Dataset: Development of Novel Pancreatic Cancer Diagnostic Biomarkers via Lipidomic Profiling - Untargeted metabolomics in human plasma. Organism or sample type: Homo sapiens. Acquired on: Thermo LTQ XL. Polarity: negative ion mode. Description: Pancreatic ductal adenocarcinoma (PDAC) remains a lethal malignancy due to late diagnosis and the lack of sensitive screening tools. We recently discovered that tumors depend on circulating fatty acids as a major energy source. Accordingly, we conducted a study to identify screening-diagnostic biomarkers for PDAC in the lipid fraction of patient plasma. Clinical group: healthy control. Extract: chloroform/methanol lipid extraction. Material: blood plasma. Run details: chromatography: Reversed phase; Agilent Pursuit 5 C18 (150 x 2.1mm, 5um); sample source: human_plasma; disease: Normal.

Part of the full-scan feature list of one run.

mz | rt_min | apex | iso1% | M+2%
145.1 | 9.80 | 2.2e4 | - | -
858.6 | 9.80 | 1.8e4 | - | -
664.6 | 9.85 | 2.0e4 | - | -
690.6 | 9.91 | 3.1e4 | 47 | -
817.6 | 9.96 | 2.9e4 | 43 | -
344.0 | 10.14 | 1.9e4 | - | -
843.7 | 10.23 | 3.2e4 | 56 | -
138.0 | 10.30 | 2.0e4 | - | -
181.0 | 10.42 | 1.4e5 | - | -
187.1 | 10.42 | 3.0e4 | - | -
159.1 | 10.42 | 2.3e4 | - | -
170.9 | 10.42 | 1.7e4 | - | -
113.0 | 10.43 | 5.8e5 | - | -
130.0 | 10.43 | 3.8e4 | - | -
105.0 | 10.43 | 1.8e4 | - | -
249.0 | 10.47 | 1.5e5 | - | -
316.9 | 10.47 | 6.3e4 | - | -
173.1 | 10.47 | 6.0e4 | - | -
238.9 | 10.47 | 3.4e4 | - | -
229.2 | 10.47 | 1.9e4 | - | -
384.9 | 10.47 | 1.9e4 | - | -
227.0 | 10.53 | 2.1e4 | - | -
159.0 | 10.54 | 6.4e4 | - | -
103.0 | 10.54 | 5.6e4 | - | -
175.0 | 10.54 | 4.5e4 | - | -
242.9 | 10.54 | 2.4e4 | - | -
201.1 | 10.54 | 2.2e4 | - | -
678.6 | 10.69 | 1.2e4 | - | -
832.7 | 10.70 | 3.0e4 | - | -
831.7 | 10.77 | 6.0e4 | - | -
111.0 | 10.77 | 2.5e4 | - | -
91.0 | 10.77 | 1.6e4 | - | -
129.0 | 10.79 | 2.2e4 | - | -
127.0 | 10.79 | 1.4e4 | - | -
857.7 | 10.81 | 9.2e4 | 51 | -
233.2 | 10.84 | 9.8e3 | - | -
859.7 | 10.88 | 1.4e4 | - | -
157.0 | 10.97 | 1.6e4 | - | -
219.0 | 10.97 | 1.2e4 | - | -
159.1 | 10.99 | 1.7e4 | - | -
201.1 | 11.01 | 1.2e4 | - | -
138.0 | 11.19 | 1.5e4 | - | -
666.6 | 11.27 | 5.6e4 | 47 | -
692.6 | 11.33 | 6.3e4 | 49 | -
682.6 | 11.33 | 2.0e4 | - | -
306.9 | 11.46 | 2.2e4 | - | -
138.0 | 11.46 | 1.6e4 | - | -
201.1 | 11.56 | 1.8e4 | - | -
384.9 | 11.57 | 2.6e4 | - | -
105.0 | 11.57 | 2.2e4 | - | -
242.9 | 11.60 | 2.5e4 | - | -
316.9 | 11.62 | 7.2e4 | - | -
170.9 | 11.62 | 2.1e4 | - | -
138.0 | 11.62 | 1.6e4 | - | -
692.6 | 11.64 | 3.7e4 | 45 | -
845.7 | 11.82 | 4.7e4 | 49 | -
129.0 | 11.82 | 1.3e4 | - | -
159.1 | 12.14 | 1.5e4 | - | -
680.6 | 12.34 | 3.1e4 | - | -
670.6 | 12.37 | 1.7e4 | - | -
306.9 | 12.38 | 3.0e4 | - | -
384.9 | 12.38 | 3.0e4 | - | -
240.9 | 12.44 | 1.6e4 | - | -
316.9 | 12.52 | 8.5e4 | - | -
238.9 | 12.52 | 5.1e4 | - | -
170.9 | 12.52 | 2.7e4 | - | -
130.0 | 12.53 | 6.1e4 | - | -
105.0 | 12.53 | 2.4e4 | - | -
157.0 | 12.75 | 2.2e4 | - | -
159.1 | 12.76 | 2.0e4 | - | -
859.7 | 12.93 | 4.7e4 | 52 | -
129.0 | 12.99 | 1.6e4 | - | -
187.1 | 13.18 | 2.7e4 | - | -
201.1 | 13.18 | 1.9e4 | - | -
159.1 | 13.18 | 1.9e4 | - | -
138.0 | 13.18 | 1.7e4 | - | -
145.1 | 13.21 | 2.1e4 | - | -
694.6 | 13.59 | 7.7e4 | 44 | -
684.6 | 13.59 | 4.1e4 | - | -
711.6 | 13.59 | 2.0e4 | - | -
240.9 | 13.81 | 1.7e4 | - | -
157.0 | 13.87 | 1.7e4 | - | -
201.1 | 13.97 | 1.7e4 | - | -
159.1 | 14.02 | 1.7e4 | - | -
240.9 | 14.35 | 2.1e4 | - | -
157.0 | 14.44 | 1.6e4 | - | -
240.9 | 14.63 | 1.8e4 | - | -
145.1 | 14.75 | 1.9e4 | - | -
138.0 | 14.87 | 2.1e4 | - | -
240.9 | 15.00 | 1.9e4 | - | -
201.1 | 15.15 | 1.8e4 | - | -
159.1 | 15.64 | 2.0e4 | - | -
145.1 | 15.65 | 2.1e4 | - | -
187.1 | 15.89 | 2.8e4 | - | -
159.1 | 16.26 | 1.9e4 | - | -
147.0 | 17.22 | 8.1e4 | - | -
119.9 | 17.22 | 3.9e4 | - | -
249.0 | 17.49 | 6.0e5 | - | -
316.9 | 17.49 | 3.4e5 | - | -
384.9 | 17.49 | 1.2e5 | - | -
238.9 | 17.49 | 1.2e5 | - | -
306.9 | 17.49 | 9.4e4 | - | -
155.0 | 17.55 | 1.9e5 | - | -
295.0 | 17.55 | 1.6e5 | - | -
362.9 | 17.55 | 1.0e5 | - | -
378.9 | 17.55 | 8.6e4 | - | -
105.0 | 17.55 | 6.5e4 | - | -
159.0 | 17.60 | 6.3e5 | 13 | 16
227.0 | 17.60 | 3.8e5 | - | -
288.9 | 17.60 | 1.9e5 | - | -
310.9 | 17.60 | 1.6e5 | - | -
148.9 | 17.60 | 1.0e5 | - | -
273.0 | 17.60 | 9.0e4 | - | -
216.9 | 17.60 | 8.1e4 | - | -
304.9 | 17.61 | 1.1e5 | - | -
191.9 | 17.66 | 6.9e4 | - | -
232.9 | 17.67 | 8.3e4 | - | -
129.0 | 17.76 | 5.7e4 | - | -
91.0 | 18.01 | 3.7e5 | - | -
147.0 | 18.01 | 2.0e5 | - | -
170.9 | 18.01 | 1.7e5 | - | -
344.0 | 18.01 | 1.3e5 | - | -
119.9 | 18.01 | 1.1e5 | - | -
91.0 | 18.29 | 3.5e5 | - | -
97.0 | 18.29 | 5.8e4 | - | -
91.0 | 18.69 | 4.3e5 | - | -
306.9 | 18.76 | 5.6e4 | - | -
91.0 | 19.10 | 7.6e5 | - | -
91.0 | 19.32 | 3.7e5 | - | -
91.0 | 19.63 | 7.9e5 | - | -
89.0 | 19.63 | 6.8e4 | - | -
157.0 | 19.63 | 6.3e4 | - | -
232.9 | 19.69 | 5.4e4 | - | -
91.0 | 19.80 | 4.7e5 | - | -
157.0 | 19.86 | 4.8e4 | - | -
